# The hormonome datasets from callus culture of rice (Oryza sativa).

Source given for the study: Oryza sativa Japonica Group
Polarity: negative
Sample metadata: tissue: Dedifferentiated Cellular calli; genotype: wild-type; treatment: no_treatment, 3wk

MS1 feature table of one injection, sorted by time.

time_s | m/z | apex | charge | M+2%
1003 | 208.940 | 2.7e3 | - | -
1003 | 214.153 | 4.6e3 | - | -
1003 | 214.036 | 1.0e3 | - | -
1005 | 209.014 | 9.4e2 | - | -
1011 | 214.080 | 1.3e3 | - | -
1011 | 214.051 | 5.1e2 | - | -
1014 | 209.155 | 1.7e4 | - | -
1015 | 209.009 | 4.3e3 | - | -
1015 | 214.036 | 1.0e3 | - | -
1016 | 214.072 | 1.8e3 | - | -
1016 | 214.003 | 1.6e3 | - | -
1018 | 214.153 | 2.9e3 | - | -
1018 | 214.063 | 1.7e3 | - | -
1018 | 209.046 | 7.1e3 | - | -
1019 | 214.003 | 1.6e3 | - | -
1019 | 209.102 | 2.1e3 | - | -
1019 | 208.985 | 1.7e3 | - | -
1019 | 214.080 | 1.0e3 | - | -
1019 | 209.014 | 1.2e3 | - | -
1021 | 331.121 | 7.7e3 | - | -
1022 | 331.141 | 1.9e4 | - | -
1022 | 333.219 | 2.9e3 | - | -
1023 | 333.100 | 2.5e3 | - | -
1023 | 331.204 | 5.3e3 | - | -
1023 | 331.071 | 5.1e3 | - | -
1024 | 333.183 | 8.9e3 | - | -
1024 | 333.208 | 1.6e3 | - | -
1026 | 331.104 | 5.2e3 | - | -
1029 | 331.240 | 2.0e5 | - | -
1029 | 333.245 | 1.8e3 | - | -
1030 | 333.147 | 1.1e4 | - | -
1031 | 333.156 | 1.1e4 | - | -
1033 | 333.172 | 1.3e4 | - | -
1037 | 333.256 | 6.5e3 | - | -
1037 | 331.249 | 2.5e5 | - | -
1038 | 333.111 | 2.6e3 | - | -
1039 | 333.229 | 4.8e3 | - | -
1039 | 331.132 | 4.0e3 | - | -
1039 | 333.100 | 2.4e3 | - | -
1040 | 333.208 | 4.7e3 | - | -
1041 | 331.104 | 7.6e3 | - | -
1043 | 333.192 | 1.4e5 | - | -
1046 | 331.223 | 3.3e4 | - | -
1046 | 331.000 | 1.5e4 | - | -
1046 | 333.100 | 1.5e3 | - | -
1047 | 333.083 | 1.6e3 | - | -
1047 | 333.031 | 6.4e3 | - | -
1048 | 331.214 | 4.0e5 | - | -
1049 | 333.219 | 9.2e3 | - | -
1050 | 331.240 | 1.1e7 | - | -
1051 | 333.245 | 8.6e4 | - | -
1051 | 333.138 | 2.4e4 | - | -
1054 | 331.204 | 8.9e3 | - | -
1054 | 333.192 | 2.7e5 | - | -
1055 | 331.141 | 3.3e4 | - | -
1056 | 333.256 | 3.2e3 | - | -
1056 | 333.111 | 2.2e3 | - | -
1056 | 331.160 | 2.5e4 | - | -
1057 | 333.229 | 2.9e3 | - | -
1057 | 333.022 | 1.0e3 | - | -
1058 | 333.077 | 5.7e3 | - | -
1059 | 333.100 | 2.9e3 | - | -
1061 | 331.240 | 7.4e6 | - | -
1061 | 333.245 | 5.9e4 | - | -
1066 | 333.147 | 4.4e3 | - | -
1067 | 333.229 | 3.0e3 | - | -
1068 | 333.182 | 6.5e3 | - | -
1068 | 333.208 | 4.6e3 | - | -
1070 | 331.266 | 9.8e3 | - | -
1071 | 333.031 | 1.6e3 | - | -
1071 | 331.219 | 2.5e4 | - | -
1071 | 331.256 | 2.0e4 | - | -
1072 | 333.100 | 2.1e3 | - | -
1075 | 331.177 | 1.2e5 | - | -
1075 | 333.111 | 1.7e3 | - | -
1077 | 331.205 | 5.3e3 | - | -
1078 | 333.219 | 3.9e3 | - | -
1078 | 331.096 | 1.7e3 | - | -
1079 | 331.062 | 5.1e3 | - | -
1080 | 333.168 | 2.5e6 | - | -
1081 | 331.192 | 3.5e3 | - | -
1084 | 331.156 | 1.3e4 | - | -
1084 | 333.229 | 4.4e3 | - | -
1086 | 331.131 | 2.8e3 | - | -
1087 | 333.219 | 5.5e3 | - | -
1087 | 333.102 | 4.4e3 | - | -
1088 | 331.213 | 1.9e5 | - | -
1089 | 333.285 | 2.2e3 | - | -
1090 | 331.141 | 1.9e4 | - | -
1092 | 333.256 | 9.0e3 | - | -
1092 | 331.249 | 3.4e5 | - | -
1092 | 333.208 | 2.3e4 | - | -
1094 | 333.075 | 1.9e3 | - | -
1094 | 333.049 | 1.6e3 | - | -
1096 | 333.192 | 3.5e4 | - | -
1096 | 333.156 | 9.3e3 | - | -
1096 | 333.147 | 6.3e3 | - | -
1097 | 331.123 | 2.5e4 | - | -
1101 | 331.192 | 3.1e3 | - | -
1102 | 331.156 | 1.4e4 | - | -
